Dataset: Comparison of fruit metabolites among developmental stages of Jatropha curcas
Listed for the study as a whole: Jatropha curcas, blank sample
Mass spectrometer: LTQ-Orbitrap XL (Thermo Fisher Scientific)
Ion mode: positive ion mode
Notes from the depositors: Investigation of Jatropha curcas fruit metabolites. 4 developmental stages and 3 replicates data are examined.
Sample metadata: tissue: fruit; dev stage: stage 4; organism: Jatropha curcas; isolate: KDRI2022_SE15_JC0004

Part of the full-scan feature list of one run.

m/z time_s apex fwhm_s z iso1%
192.061 1013 5.1e4 256 - -
305.065 1013 5.0e4 8 - -
426.197 1013 4.4e4 12 - -
130.008 1015 2.8e5 15 - -
743.203 1015 8.3e4 9 1 42
444.107 1015 7.2e4 8 - -
818.104 1015 6.2e4 28 - -
887.261 1015 5.8e4 9 - -
210.112 1017 1.6e5 8 - -
452.233 1017 5.2e4 9 3 70
727.208 1019 2.2e5 8 1 27
392.155 1019 9.0e4 9 - -
485.092 1019 5.4e4 9 - -
627.119 1021 1.1e5 7 - -
465.066 1021 4.4e4 7 - -
265.143 1023 2.7e5 9 1 17
462.233 1023 1.0e5 7 - -
315.029 1023 6.6e4 7 - -
135.102 1025 4.0e5 5 1 17
188.070 1025 2.1e5 5 - -
1305.387 1025 1.9e5 7 1 77
725.207 1025 1.3e5 9 1 38
530.282 1025 7.0e4 7 - -
130.008 1026 2.7e5 26 - -
405.212 1026 7.9e4 12 - -
222.074 1026 5.1e4 7 - -
1013.272 1028 4.2e5 8 1 50
599.161 1028 3.1e5 8 1 26
180.159 1028 2.5e5 10 1 8
316.061 1028 1.8e5 10 - -
419.152 1028 1.6e5 8 - -
467.134 1028 1.4e5 8 - -
152.128 1028 1.3e5 8 - -
581.150 1028 1.1e5 8 - -
160.550 1028 8.8e4 8 - -
435.127 1028 8.2e4 13 - -
442.228 1028 7.5e4 7 - -
311.082 1028 5.7e4 5 - -
154.086 1028 5.0e4 8 - -
328.702 1028 4.9e4 7 - -
